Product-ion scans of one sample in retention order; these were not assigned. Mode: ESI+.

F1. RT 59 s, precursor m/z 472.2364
194.0912 4
199.1055 21
200.1050 4
203.1058 4
213.1603 4
215.1336 6
227.1017 26
229.1129 8
230.1133 4
242.1755 5
244.1285 7
245.1165 7
246.1403 10
247.1218 9
261.0754 5
270.1973 4
283.0816 4
340.1509 4
340.1832 12
375.1942 4
454.2159 4
472.2386 100

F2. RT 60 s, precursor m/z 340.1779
110.0709 21
115.0793 6
120.0795 8
130.0508 6
147.0750 9
155.0883 6
188.0692 7
226.1167 5
227.0977 26
228.1019 6
244.1264 100
245.1262 10
249.0943 11
249.1171 6
260.1133 7
266.1241 18
288.1050 13
305.1377 18
306.1421 6
323.1385 22
324.1269 5
340.1819 11

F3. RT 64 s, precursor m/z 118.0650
91.0436 4
118.0635 100

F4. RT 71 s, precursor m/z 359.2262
86.0932 16
133.0569 13
143.0747 10
169.0297 8
171.1132 7
197.1285 7
199.1757 71
200.1855 9
213.1542 11
227.1742 100
228.1759 12
242.1450 32
244.1317 6
245.1283 6
246.1465 12
247.1212 7
247.1377 8
268.1659 6
340.1857 12
357.1286 7
357.2100 20
359.2264 53

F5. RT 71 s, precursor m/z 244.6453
101.1119 31
104.0560 62
110.0674 38
118.0857 35
122.0714 65
129.1013 37
147.0759 56
147.1117 74
163.1095 38
169.0973 40
172.0679 36
173.0947 34
173.1264 46
183.1099 53
197.1243 55
199.0719 37
201.1151 37
217.1294 100
227.0915 35
227.1058 38
228.1193 39
229.1233 55

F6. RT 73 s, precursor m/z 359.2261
116.0685 17
132.0998 10
133.0599 23
183.1136 10
199.1435 14
199.1792 70
200.1823 7
203.0984 7
210.1146 7
226.1194 9
227.1081 13
227.1741 100
228.1780 16
242.1487 45
243.1497 14
244.1248 10
246.1442 11
247.1205 9
268.1666 10
357.1701 14
357.2129 34
359.2305 23

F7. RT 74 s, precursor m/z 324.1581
116.0547 21
120.0790 76
129.1073 21
157.1126 18
163.0484 21
175.1219 36
181.1421 20
182.0432 38
183.1457 21
189.1517 21
195.0841 25
213.0866 21
229.1491 73
235.0997 34
244.1681 29
247.1440 19
249.1201 28
271.1681 22
272.1263 100
273.1422 35
301.1607 21
307.1304 19

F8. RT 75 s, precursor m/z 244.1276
86.0966 15
104.0505 15
121.0617 8
129.0926 8
129.1033 10
147.0739 9
197.1197 9
199.0849 7
202.1048 9
211.1421 10
215.0728 9
217.0854 9
217.1287 17
218.1360 7
226.1513 8
227.1555 8
228.0871 12
229.1138 10
236.1387 9
240.1276 8
241.1393 7
244.1282 100

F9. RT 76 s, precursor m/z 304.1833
86.0932 51
116.0540 41
117.0724 32
128.0711 39
130.0496 48
130.0631 32
132.0948 41
145.0938 48
157.0958 32
158.1162 56
173.0934 100
185.1246 35
187.1099 37
187.1411 45
188.0693 35
189.1141 61
213.1611 66
227.1700 40
244.1311 44
245.1325 35
272.1619 48
302.2152 40

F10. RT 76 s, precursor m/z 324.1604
102.0524 17
120.0842 14
145.0424 10
150.0690 11
156.0753 10
163.0909 9
165.0647 10
166.0641 11
171.0897 13
178.1071 11
183.1274 12
183.1502 21
207.1123 11
212.1044 12
213.1088 11
229.1565 48
233.0883 12
245.0793 17
257.1206 14
272.1328 100
301.1532 10
322.1509 11

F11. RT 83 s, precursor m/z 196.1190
98.0463 31
103.0566 29
120.0782 94
130.0890 51
131.0524 29
141.1348 39
141.8317 15
147.1101 100
151.0867 18
154.0729 25
161.0660 30
169.1195 54

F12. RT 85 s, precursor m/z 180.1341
86.0951 79
87.1041 64
109.0752 47
118.0910 68
120.0351 37
120.0714 46
123.0910 36
129.0993 100
130.0858 53
131.0846 20
180.1355 81

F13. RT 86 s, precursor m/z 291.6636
84.0330 23
84.0466 23
86.0963 38
118.0891 48
129.0981 50
137.1008 22
156.0753 21
158.0618 21
169.1274 23
201.1040 22
212.1058 21
215.1363 100
219.1557 74
240.0971 28
240.1382 38
241.1318 26
244.1690 22
245.1546 28
247.1031 31
247.1501 34
272.1011 27
275.1528 23

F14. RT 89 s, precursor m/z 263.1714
86.0789 7
86.0946 21
126.0543 6
127.0874 6
147.1120 17
148.1106 6
157.1320 100
158.1315 7
169.0792 6
185.1281 52
186.1325 14
187.1052 16
188.0700 26
196.0777 11
203.0732 7
205.0973 9
230.1519 11
244.0685 7
244.1629 87
245.0935 24
245.1643 13
247.1103 6

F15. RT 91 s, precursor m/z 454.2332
110.0704 4
147.0753 10
183.1128 16
211.0991 3
215.1380 10
226.1163 4
227.1015 11
229.1152 35
230.1208 3
244.1272 100
245.1339 6
248.1179 4
266.1242 12
287.1249 3
288.1032 7
305.1328 12
323.1407 12
340.1805 6
340.6983 2
408.2325 9
436.2306 35
437.2375 3

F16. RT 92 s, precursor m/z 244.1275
86.0922 4
104.0593 5
115.0827 3
120.0773 10
123.0891 4
129.0990 7
130.0902 11
147.0733 13
147.1132 8
155.0918 4
157.1001 4
173.1134 5
175.1145 4
198.1277 9
217.1306 26
218.1428 7
225.1208 10
226.1133 5
226.1568 6
227.1111 5
235.1188 5
244.1283 100

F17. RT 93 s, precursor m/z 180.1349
84.0770 8
86.0943 11
118.0848 8
120.0808 77
121.0685 32
129.1027 100
147.1145 18
149.0567 22
153.1488 44
161.0719 35
163.0362 16
163.0747 46

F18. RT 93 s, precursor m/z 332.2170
86.0981 33
106.0476 18
128.1027 15
187.1011 20
187.1484 12
198.0807 21
199.1759 56
200.1780 17
203.1396 14
214.1165 39
215.1017 35
215.1395 20
217.1141 31
219.1372 41
227.1705 100
228.1740 15
232.1231 23
233.1087 13
243.1281 18
314.1694 27
330.1262 14
330.2064 34

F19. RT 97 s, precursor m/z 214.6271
84.0440 21
101.0721 3
110.0585 4
113.0666 3
115.0862 30
124.1052 3
127.0779 3
130.0484 100
147.0608 3
147.0801 3
156.0668 3
157.1331 13
158.1344 5
166.1186 7
167.1156 5
178.0864 3
181.0905 3
185.1270 31
186.1266 4
197.1237 5
199.1043 4
201.0989 4

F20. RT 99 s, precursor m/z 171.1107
86.0934 5
114.0905 6
126.0923 6
143.1147 5
152.9928 6
153.9958 10
169.1021 4
171.1097 100

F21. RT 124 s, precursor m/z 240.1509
86.0955 100
110.0731 62
136.0924 10
145.0823 16
157.0617 9
160.1089 9
163.0846 12
166.0623 23
178.1345 17
189.1190 10
192.0359 10
193.1013 9
199.1806 15
203.1228 9
211.1694 10
218.0946 12
223.1574 14
229.1563 38
230.1507 19
234.1212 28
235.1176 22
240.1475 21

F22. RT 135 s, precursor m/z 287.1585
86.0965 3
110.0702 2
112.0861 4
116.0694 100
117.0715 8
120.0779 9
155.0792 3
156.0952 3
169.1059 10
171.1113 5
175.1057 3
186.1323 5
197.0992 6
214.1279 41
215.1310 6
217.1297 3

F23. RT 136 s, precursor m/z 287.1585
86.0959 3
112.0858 6
116.0698 100
117.0749 4
120.0800 12
129.1030 6
155.0788 2
157.0974 3
169.1076 8
171.1102 5
175.1062 5
185.1645 3
186.1342 6
197.0937 3
199.0678 3
213.1662 3
214.1273 33
215.1316 4
217.0905 2
217.1252 2
228.1191 2
263.1338 2

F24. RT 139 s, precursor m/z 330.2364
86.0956 12
104.0518 7
116.0668 4
118.0842 8
169.1284 5
175.0815 6
185.1628 49
186.1656 9
197.1262 9
203.0840 8
211.1482 5
213.1118 6
213.1566 100
214.1605 9
215.1354 9
217.1526 9
229.1515 43
230.1525 13
231.1608 7
244.1666 5
328.2221 37
330.2363 21

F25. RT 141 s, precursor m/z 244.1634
84.0434 11
86.0732 7
86.0919 15
102.0475 6
115.0910 6
116.0687 9
120.0838 5
130.0530 6
132.1011 48
141.0636 6
156.0978 5
197.0913 11
197.1279 100
198.1193 11
207.0864 8
209.0999 4
217.1268 6
225.0273 5
225.1194 17
226.1301 8
227.1113 6
228.1287 5

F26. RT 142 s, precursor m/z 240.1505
86.0960 52
110.0705 79
111.0734 12
132.0529 18
132.0981 28
140.0310 16
161.1069 26
178.1107 14
178.1353 37
179.0769 6
192.0332 23
197.0731 16
197.1236 30
204.1570 16
206.1364 24
222.1550 12
223.1516 100
224.1604 10
233.1218 13
234.1038 16
235.1559 13
237.1376 13

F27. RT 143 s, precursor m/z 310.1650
86.0878 4
98.0612 4
104.0525 100
116.0721 6
120.0807 12
129.1012 9
130.0478 4
147.1105 5
183.1427 5
199.1103 4
217.1354 10
226.1556 9
229.1490 4
244.1292 11
244.1630 55
245.1189 5
245.1656 9
251.1178 13
279.1212 7
280.1222 4
300.1681 4
301.1734 3

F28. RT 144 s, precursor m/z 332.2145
86.0954 5
128.1062 28
132.1000 5
171.1448 9
173.1266 100
174.1333 7
175.1076 5
185.1277 6
185.1628 11
195.1103 18
196.1152 6
199.1440 16
201.1207 86
202.1241 8
213.1212 19
213.1579 10
214.1214 4
214.1628 7
217.1142 10
330.1999 40
330.2374 6
332.2150 16

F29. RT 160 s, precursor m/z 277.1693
86.0954 47
87.0959 5
125.0692 11
132.0998 14
167.0792 35
183.1476 53
184.1064 19
184.1525 10
189.1129 5
195.0740 37
196.0721 5
210.1572 6
211.1430 23
212.1027 100
213.1054 11
220.1418 6
229.1519 76
230.1483 9
239.1388 9
254.1680 25
263.1383 11
264.1335 13

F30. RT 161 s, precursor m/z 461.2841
86.0979 9
110.0705 11
157.0924 4
169.1330 5
197.1266 17
205.0972 9
211.1417 6
223.1538 15
229.1523 100
230.1529 11
233.1446 5
244.1248 6
245.1038 5
251.1493 28
263.1360 17
264.1406 5
330.1579 7
360.1933 22
361.1885 7
459.1837 5
459.2569 41
461.2839 46

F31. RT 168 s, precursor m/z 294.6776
95.0604 10
104.0517 4
116.0709 100
117.0747 6
119.0593 4
122.0704 10
128.0453 3
166.1256 3
183.1485 11
203.1004 3
203.1262 4
210.0989 3
222.1449 4
228.1141 3
235.1527 67
236.1491 9
239.1335 3
246.1162 4
263.1504 97
264.1526 26
269.1364 3
273.1015 3

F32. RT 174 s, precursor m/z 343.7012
116.0715 35
156.0765 10
157.1014 5
169.1038 8
169.1315 6
183.1134 7
183.1457 5
197.1006 11
211.1415 6
213.0836 8
214.1126 6
214.1337 18
217.1326 6
225.0937 24
229.1515 100
230.1158 6
230.1545 16
231.1654 7
243.1360 12
253.0888 8
269.1973 7
295.1889 8

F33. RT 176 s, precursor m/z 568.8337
129.0997 4
183.1471 3
186.1215 3
197.1255 3
198.1234 3
213.0862 12
214.1194 4
226.1139 9
227.1006 7
228.1658 5
229.1515 8
230.1110 100
231.1152 13
232.1158 3
244.1262 4
245.1225 3
284.1204 3
329.1793 3
339.1976 5
340.1628 3
468.2406 6
469.2271 4

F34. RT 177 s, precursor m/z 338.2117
110.0709 18
116.0696 100
117.0718 9
164.1151 7
166.0447 6
166.0627 12
178.1314 7
183.1457 7
209.1289 7
215.1407 9
216.1434 8
220.1056 14
223.1516 10
233.1358 7
237.1333 67
245.1269 7
251.1460 21
261.1304 15
279.1415 5
287.1851 6
320.2018 6
332.2099 7

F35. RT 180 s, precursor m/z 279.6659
86.0972 7
87.0949 8
98.0583 8
120.0342 5
120.0804 100
121.0827 7
166.0823 34
167.0832 17
167.1177 15
169.1293 24
171.1465 72
180.0730 7
180.0978 9
182.1140 15
195.0521 6
196.1322 6
197.0718 5
197.1219 15
199.1410 32
201.1218 5
213.0963 6
263.1382 18

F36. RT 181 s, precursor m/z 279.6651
116.0675 12
120.0800 100
121.0802 19
149.0641 12
166.0884 72
168.1102 10
169.1323 25
171.1460 67
172.1565 11
180.0975 20
182.1187 18
183.1375 10
195.1010 10
198.1176 12
199.1415 34
201.1285 10
212.1252 9
233.0884 15
236.0917 12
249.1421 10
263.1371 17
265.1094 10

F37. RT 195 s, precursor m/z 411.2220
116.0684 85
155.0820 29
167.0767 16
169.1335 75
183.1181 18
195.0762 34
197.1286 64
199.1422 25
213.0829 36
213.1224 27
215.1348 75
217.1289 17
229.1519 48
241.0822 100
242.0852 18
244.1319 29
270.1744 16
272.1590 80
338.1302 31
367.2348 40
368.2340 18
409.2119 23

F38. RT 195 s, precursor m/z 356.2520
86.0999 4
126.0650 5
154.0731 5
154.1571 15
175.1136 5
187.1650 5
188.0682 5
197.1680 6
207.0892 5
211.1541 5
211.1786 24
224.0717 6
229.1537 7
238.1367 5
243.1666 44
244.1174 6
244.1784 11
250.1500 5
261.1243 6
308.1775 6
321.1164 5
356.2489 100

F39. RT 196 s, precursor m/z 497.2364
116.0693 100
117.0613 5
136.0749 11
185.0533 7
199.1406 4
217.1162 8
229.1522 6
230.0761 11
230.1144 4
231.0628 4
233.1218 10
244.0962 4
245.1232 4
248.0872 6
261.1226 6
279.1257 4
328.1277 4
330.1362 5
342.1773 6
358.1367 7
359.1296 6
376.1843 11

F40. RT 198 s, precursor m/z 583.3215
116.0695 53
132.1028 15
183.1453 33
185.0906 12
201.1208 14
203.1026 20
204.0908 12
211.1431 21
213.1567 12
217.1359 15
220.1425 13
229.1517 51
230.1128 100
230.1468 19
231.1041 13
244.1236 32
245.1233 31
263.1345 13
326.2158 27
337.2104 13
352.1999 12
580.3180 15

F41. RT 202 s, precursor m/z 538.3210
116.0672 7
147.0676 6
159.0923 6
169.1335 8
183.1111 8
185.1599 9
186.1232 10
187.1036 6
205.1045 5
213.1210 8
213.1603 6
215.1357 100
216.1427 12
217.1179 6
229.1523 15
230.1115 12
245.1110 8
253.1168 6
298.2104 6
326.2057 8
328.2137 13
538.3161 22

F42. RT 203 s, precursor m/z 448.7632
86.0884 9
116.0696 100
121.0831 7
171.1483 39
199.1422 26
217.1325 11
227.0731 13
227.1041 13
229.1532 13
230.1102 16
231.1179 10
244.1316 15
245.1241 24
261.1572 9
292.1731 8
315.1638 10
318.1772 7
342.1914 11
343.1770 11
344.1875 10
399.2001 7
427.2740 10

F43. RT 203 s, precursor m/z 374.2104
98.0609 8
147.1094 8
149.0650 8
167.1173 18
178.0958 8
181.1304 14
195.1233 8
209.1258 26
213.1199 60
217.1326 13
229.1400 9
291.1423 9
294.1819 7
309.1977 8
326.1316 12
326.1587 11
326.2032 100
327.1998 17
328.2030 9
337.0920 8
338.2043 9
343.1805 9

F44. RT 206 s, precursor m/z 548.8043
171.1138 11
183.1452 12
211.1420 15
217.1305 12
226.1178 9
229.1509 34
230.1117 92
231.0954 21
235.1412 10
243.1653 9
244.1290 16
245.1113 100
246.1159 15
263.1372 24
270.1755 16
271.1694 9
337.2158 12
342.1776 9
360.1761 8
365.2175 10
455.2600 8
507.2596 8

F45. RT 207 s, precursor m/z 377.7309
111.0714 7
116.0712 20
118.0891 25
151.0054 8
169.1304 16
171.0678 8
196.1502 9
201.1108 8
229.1541 100
230.1593 25
248.1599 10
254.1930 16
263.1343 15
282.1894 27
290.1390 27
296.2012 17
297.1497 11
297.1820 10
321.2301 9
326.2122 8
376.1820 9
376.2126 15

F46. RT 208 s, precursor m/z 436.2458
98.0273 24
116.0696 51
118.0839 100
120.0722 27
132.0977 23
171.1467 34
183.1474 27
184.1417 21
190.1225 39
211.1608 20
213.1566 27
215.1248 22
227.1018 22
229.1476 31
241.0598 21
244.1396 26
245.1058 25
245.1266 30
326.2031 27
344.1766 29
381.2200 21
410.2998 33

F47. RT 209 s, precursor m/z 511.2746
116.0713 37
155.0781 12
171.1472 25
199.1419 31
205.1008 9
209.0919 13
215.1435 11
217.1314 13
230.1120 21
235.1369 16
244.1268 21
245.1121 100
246.1182 15
283.1237 25
326.2057 14
337.2301 12
342.1833 16
368.2255 12
396.2145 28
409.2803 10
455.2556 11
511.2776 19

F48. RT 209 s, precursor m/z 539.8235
132.1025 10
167.1154 8
169.1338 11
183.1465 9
194.1181 6
195.1131 14
197.1266 10
213.1243 10
215.1402 18
229.1009 8
229.1536 74
230.1576 30
244.1267 8
245.1151 13
308.1577 7
309.1602 14
326.2036 100
327.2063 53
328.2118 16
329.2178 7
537.3082 8
539.8190 8

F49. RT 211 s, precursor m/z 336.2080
86.0941 27
103.0570 18
104.0539 18
120.0793 100
126.0484 27
128.0545 14
132.0997 85
166.0843 19
167.0960 15
167.1154 30
171.1474 77
195.0869 15
197.1320 13
199.1354 33
217.1330 18
229.1179 13
245.1257 23
249.1287 17
266.1761 16
279.1652 26
296.1840 32
314.1841 20

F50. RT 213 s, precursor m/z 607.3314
86.0963 11
155.0744 7
183.1488 20
185.1614 7
187.1101 7
213.0827 14
213.1587 14
215.1337 7
229.1518 21
230.0732 8
230.1112 100
231.0920 8
231.1141 11
245.1116 9
245.1275 13
261.1194 8
263.1332 7
326.2038 11
337.2249 8
365.2151 12
376.2245 8
605.2747 7

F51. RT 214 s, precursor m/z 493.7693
116.0688 100
171.1468 8
183.1467 6
199.1413 12
217.1327 17
224.1330 4
229.1530 35
235.1432 20
244.1275 7
245.1253 21
247.1326 6
252.1301 11
263.1332 26
264.1333 6
302.1534 4
337.2214 18
360.1887 5
365.2107 10
376.1856 4
383.2246 13
399.2003 8
480.2715 4

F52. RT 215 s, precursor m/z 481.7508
116.0676 39
118.0852 56
120.0784 100
167.1090 27
171.1111 29
173.1279 42
215.0873 28
215.1374 47
217.1331 27
223.1059 84
224.1075 27
226.1204 35
229.1556 90
230.1040 30
244.1268 61
245.1325 38
285.1441 48
289.1810 47
302.1697 27
326.1637 53
337.2076 43
360.6880 30

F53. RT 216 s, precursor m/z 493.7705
116.0702 100
117.0748 10
136.0753 13
171.1466 14
183.1458 19
195.1101 7
199.1397 10
211.1448 8
217.1326 27
229.1547 35
230.1521 12
235.1403 16
236.1481 13
245.1272 22
252.1321 15
261.1278 7
263.1345 23
337.2210 22
365.2187 15
383.2231 19
399.2031 12
480.2842 10

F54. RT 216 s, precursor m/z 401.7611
116.0681 17
136.0801 5
166.0579 5
178.1229 5
183.1461 5
213.1598 5
217.1125 6
223.1536 13
224.1525 6
229.1522 100
230.1584 9
231.1550 6
234.1263 11
245.1054 5
249.0988 13
251.1476 32
279.1455 7
324.2227 6
356.1581 5
362.1816 16
364.2377 28
376.1919 16

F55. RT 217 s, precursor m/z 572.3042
116.0699 9
171.1478 14
183.1473 8
187.1069 7
197.0957 7
199.1467 6
211.1446 7
215.1375 15
217.1292 13
229.1524 100
230.1078 34
230.1538 12
231.1084 7
231.1542 5
244.1260 14
245.1178 9
263.1370 11
315.1738 6
316.1614 5
344.1661 13
474.7359 6
572.3068 8

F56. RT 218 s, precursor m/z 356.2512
116.0726 24
134.0674 19
154.1445 17
154.1591 19
155.1515 14
166.0321 13
175.1205 13
183.1507 16
184.1109 17
197.1287 16
207.1062 15
212.1825 14
228.1664 18
235.1094 13
239.1741 28
243.1629 23
250.1329 15
255.1655 16
273.1157 13
329.2051 15
345.1480 13
356.2557 100

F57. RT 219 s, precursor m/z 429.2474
158.0816 26
187.1104 13
202.0575 14
214.1167 11
215.1328 22
227.1478 27
229.1524 100
230.1554 18
271.1177 15
296.1034 13
297.1089 10
297.1808 11
298.1643 13
298.1883 13
299.1028 88
299.1801 11
313.1674 11
316.1648 21
324.0978 13
409.2457 12
412.1928 13
429.2522 59

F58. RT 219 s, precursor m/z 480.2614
116.0664 28
120.0817 27
121.0810 13
183.1429 11
217.1285 16
223.1076 30
223.1518 8
229.1505 100
230.1451 12
231.1601 7
245.1304 24
251.1480 8
261.1323 10
268.1572 10
288.1823 12
305.1833 7
307.1647 8
326.1701 7
333.1753 7
383.2268 18
399.2000 24
400.2055 8

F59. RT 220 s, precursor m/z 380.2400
87.1008 4
102.0523 4
109.0617 8
162.0971 6
164.0938 5
180.1117 100
181.1140 11
185.0942 4
190.0770 4
217.0996 4
221.1141 4
229.1537 83
230.1630 13
233.1740 4
253.1229 4
271.1219 4
276.1696 5
293.1819 8
293.2009 14
294.2029 4
321.1862 26
322.1895 4

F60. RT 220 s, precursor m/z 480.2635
110.0696 18
116.0716 28
120.0791 53
121.0797 15
171.1039 15
217.1440 16
223.0829 23
223.1113 48
227.0998 27
229.1532 100
236.1426 16
244.1273 25
245.1286 28
268.1643 15
281.1113 22
295.1735 18
326.2069 20
343.1288 15
374.1567 15
415.2330 19
444.2131 15
478.2602 15

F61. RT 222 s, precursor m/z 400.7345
86.0943 18
116.0691 100
118.0730 7
131.1078 9
157.0800 9
169.1316 7
173.1268 9
175.1070 17
183.1414 15
211.1462 11
229.1564 16
230.1171 8
231.1649 7
236.1375 9
244.1233 11
251.1475 9
252.1540 8
263.1508 7
331.1861 9
334.1887 10
362.1087 8
362.1864 38

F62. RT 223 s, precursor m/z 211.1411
86.0973 13
137.0880 8
149.0542 8
156.1512 8
169.1007 5
183.1420 11
211.1396 100

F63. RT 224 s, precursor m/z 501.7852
116.0697 4
136.0742 15
155.0770 7
183.1493 10
185.1633 41
186.1648 6
213.1583 37
214.1606 5
217.1328 23
229.1530 100
230.1564 13
245.1269 19
261.1198 7
286.1748 22
337.2248 4
376.2224 17
377.2246 4
383.2277 67
384.2332 11
399.2030 10
408.1874 7
473.2731 4

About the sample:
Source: Staphylococcus saprophyticus
Mass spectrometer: maXis
Extract: methanol
Material: bacterial culture supernatant extract
Setting: healthy human skin isolate
Medium: Tryptic Soy Broth
Project: Staphylococcus healthy skin isolates
